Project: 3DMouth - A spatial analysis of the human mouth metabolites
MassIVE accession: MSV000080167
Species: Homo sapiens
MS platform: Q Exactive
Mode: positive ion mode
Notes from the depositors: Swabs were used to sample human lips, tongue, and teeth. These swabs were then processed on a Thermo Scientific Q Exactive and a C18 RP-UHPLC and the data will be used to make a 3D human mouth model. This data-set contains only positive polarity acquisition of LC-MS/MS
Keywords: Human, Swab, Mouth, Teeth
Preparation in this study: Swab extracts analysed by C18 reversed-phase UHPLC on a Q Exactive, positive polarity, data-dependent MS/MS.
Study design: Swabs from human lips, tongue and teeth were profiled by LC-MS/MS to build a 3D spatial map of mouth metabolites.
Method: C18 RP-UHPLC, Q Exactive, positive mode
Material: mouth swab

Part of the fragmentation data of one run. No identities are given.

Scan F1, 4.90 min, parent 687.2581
Major	687.262
Moderate	155.070
Minor	89.061, 101.061, 111.044, 149.073, 156.075, 173.081, 217.107, 219.076, 251.080, 261.135, 273.069, 361.122, 433.213, 489.172, 643.233

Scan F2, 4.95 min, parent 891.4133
Major	891.419
Moderate	242.284
Minor	155.070, 173.083, 200.237, 243.287, 344.128

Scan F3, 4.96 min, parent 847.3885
Major	200.237, 847.392
Minor	201.240

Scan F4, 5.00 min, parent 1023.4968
Major	1023.497
Moderate	155.070
Minor	83.050, 89.061, 111.045, 156.076, 157.077, 173.083, 174.086, 175.088, 200.239, 217.111, 289.039, 352.121, 374.136, 376.133, 377.095, 1017.817

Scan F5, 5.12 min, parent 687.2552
Major	155.070, 173.083, 217.107, 219.076, 251.080, 273.069, 288.132, 361.116
Moderate	87.045, 89.061, 101.061, 103.077, 111.044, 123.093, 129.056, 129.093, 133.088, 149.073, 156.075, 163.028, 193.099, 220.082, 244.144, 255.054, 261.137, 291.080, 489.172, 615.218

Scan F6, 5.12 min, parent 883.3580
Major	883.357
Moderate	155.070, 173.081, 217.110
Minor	83.050, 89.061, 103.077, 111.044, 113.060, 129.056, 149.073, 156.075, 207.115, 219.076, 233.095, 261.136, 389.186, 433.213, 709.326, 717.293, 735.292, 736.304

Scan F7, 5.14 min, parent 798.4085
Major	155.070, 173.081
Moderate	83.051, 111.044, 137.061, 156.074, 217.107, 261.133, 389.181, 433.207, 649.304, 693.331, 694.337
Minor	89.061, 127.075, 129.056, 199.097, 218.111, 434.210, 477.234

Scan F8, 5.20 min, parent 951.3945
Major	951.394
Minor	111.045, 149.072, 155.072, 156.075, 173.083, 217.109, 219.080, 777.362, 907.420, 908.426

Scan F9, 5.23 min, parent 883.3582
Major	155.070, 883.357
Moderate	111.046, 173.081, 217.107, 219.076, 261.133, 389.180, 433.206
Minor	83.050, 89.061, 113.061, 127.075, 129.055, 149.073, 175.053, 263.108, 281.118, 325.144, 345.159, 435.184, 558.229, 605.282

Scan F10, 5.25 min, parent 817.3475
Major	149.071, 155.070, 173.081, 193.097, 217.107, 219.076
Moderate	83.050, 111.046, 156.074, 175.089, 213.102, 220.080, 259.107, 261.133, 303.134, 321.145, 323.113, 365.171, 367.139, 389.180, 433.206
Minor	89.060, 127.075, 129.055, 175.053, 218.114, 435.175, 817.342

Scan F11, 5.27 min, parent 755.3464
Major	155.070, 755.345
Moderate	111.046, 173.081, 217.110, 433.207
Minor	83.050, 87.045, 89.060, 103.077, 127.077, 129.056, 149.073, 156.076, 193.100, 217.087, 218.113, 219.079, 261.133, 389.188, 434.219, 649.317

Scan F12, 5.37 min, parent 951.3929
Major	951.394
Minor	111.046, 155.072, 156.076, 219.080, 473.203, 486.194, 777.367, 907.403, 908.426

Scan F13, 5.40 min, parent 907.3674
Major	907.367
Moderate	155.070
Minor	83.050, 89.061, 111.045, 156.075, 173.083, 193.099, 217.111, 219.078, 405.170, 473.208, 689.314, 819.368, 863.378, 864.396

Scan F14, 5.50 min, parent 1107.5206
Major	1107.517
Moderate	155.070, 200.237, 242.284
Minor	83.050, 111.045, 156.075, 173.082, 217.111, 243.290, 322.150, 497.823, 884.137, 1004.676, 1015.192

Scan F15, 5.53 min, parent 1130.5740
Major	155.070, 173.081
Moderate	83.051, 89.061, 111.046, 137.062, 156.074, 199.099, 217.107, 261.134, 699.815
Minor	129.056, 218.114, 389.187, 433.213, 452.187

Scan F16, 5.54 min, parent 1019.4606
Major	155.070, 200.237, 1019.467
Moderate	111.046, 173.083, 217.110, 219.080, 233.095
Minor	193.099

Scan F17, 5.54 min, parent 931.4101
Major	931.414
Moderate	111.044, 155.070, 156.074, 173.081, 217.110, 219.076
Minor	83.050, 89.061, 101.061, 112.049, 127.077, 129.056, 157.077, 174.087, 218.114, 220.083, 261.137, 270.318, 281.117, 433.216, 434.215, 452.186

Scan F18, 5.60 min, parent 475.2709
Major	123.092
Moderate	108.068, 123.083, 124.095, 149.071, 155.070, 271.144
Minor	106.065, 173.081

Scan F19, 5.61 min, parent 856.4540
Major	129.091, 155.070, 217.107, 433.206
Moderate	111.044, 130.094, 156.074, 173.081, 261.133, 345.190, 389.179, 434.211, 649.306
Minor	83.050, 85.065, 127.076, 129.055, 174.084, 191.128, 199.096, 218.110, 561.291, 650.310

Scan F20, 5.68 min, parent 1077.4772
Major	149.071, 155.070, 217.107, 219.076, 259.108
Moderate	83.050, 111.046, 129.056, 156.074, 173.081, 175.050, 175.087, 193.097, 213.102, 231.116, 241.101, 260.110, 261.133, 303.134, 323.114, 365.170, 433.206
Minor	89.060, 107.072, 127.075, 215.118, 255.138, 389.181

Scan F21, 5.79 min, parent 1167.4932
Major	1167.492
Moderate	155.070
Minor	111.045, 156.075, 173.082, 217.110, 219.080, 223.978, 244.083, 251.082, 330.903, 592.239, 593.241, 675.666, 751.896, 950.932

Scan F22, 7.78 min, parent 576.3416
Major	103.076
Moderate	104.079, 147.101, 181.071, 207.087, 239.095, 251.113
Minor	89.060, 115.076, 147.047, 159.102, 163.060, 191.073, 221.084, 240.095, 263.112, 576.341

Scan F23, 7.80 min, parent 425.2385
Major	103.076
Moderate	147.101, 163.060, 167.055, 181.071, 207.087
Minor	104.079, 182.072

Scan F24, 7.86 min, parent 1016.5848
Major	103.076
Moderate	147.047, 147.101, 181.071, 207.087, 225.043, 251.113
Minor	104.079, 167.055

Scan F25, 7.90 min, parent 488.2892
Major	103.076
Moderate	104.079, 147.101, 181.071, 207.087, 239.095, 251.113
Minor	163.060

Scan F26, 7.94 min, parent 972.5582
Major	103.076
Moderate	147.047, 147.101, 181.071, 207.087, 225.043, 251.113
Minor	104.079, 163.060

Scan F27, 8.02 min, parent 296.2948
Major	83.087, 89.061, 95.087, 97.103, 100.077, 103.077, 114.093, 128.109, 133.088, 142.125, 186.225
Moderate	81.071, 85.103, 93.071, 97.066, 107.087, 109.103, 111.082, 111.119, 121.103, 123.119, 135.119, 147.104, 149.135, 156.141, 170.157, 212.201, 247.246

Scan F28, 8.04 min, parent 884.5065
Major	103.076
Moderate	147.101, 181.071, 207.087, 225.043, 251.113
Minor	89.060, 104.080, 147.047

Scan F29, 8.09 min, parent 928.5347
Major	103.076
Moderate	147.047, 147.101, 225.043, 311.098
Minor	89.061, 91.058, 104.079, 181.071, 207.087, 227.025, 251.112

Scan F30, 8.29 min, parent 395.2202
Major	116.972, 173.011, 174.992, 177.008, 189.006, 331.178, 349.188
Moderate	103.076, 116.985, 131.002, 145.016, 158.995, 170.995, 176.988, 181.055, 185.011, 187.029, 191.004, 191.024, 195.071, 199.029, 203.021, 313.168, 332.180, 333.173, 350.191, 351.183, 367.199
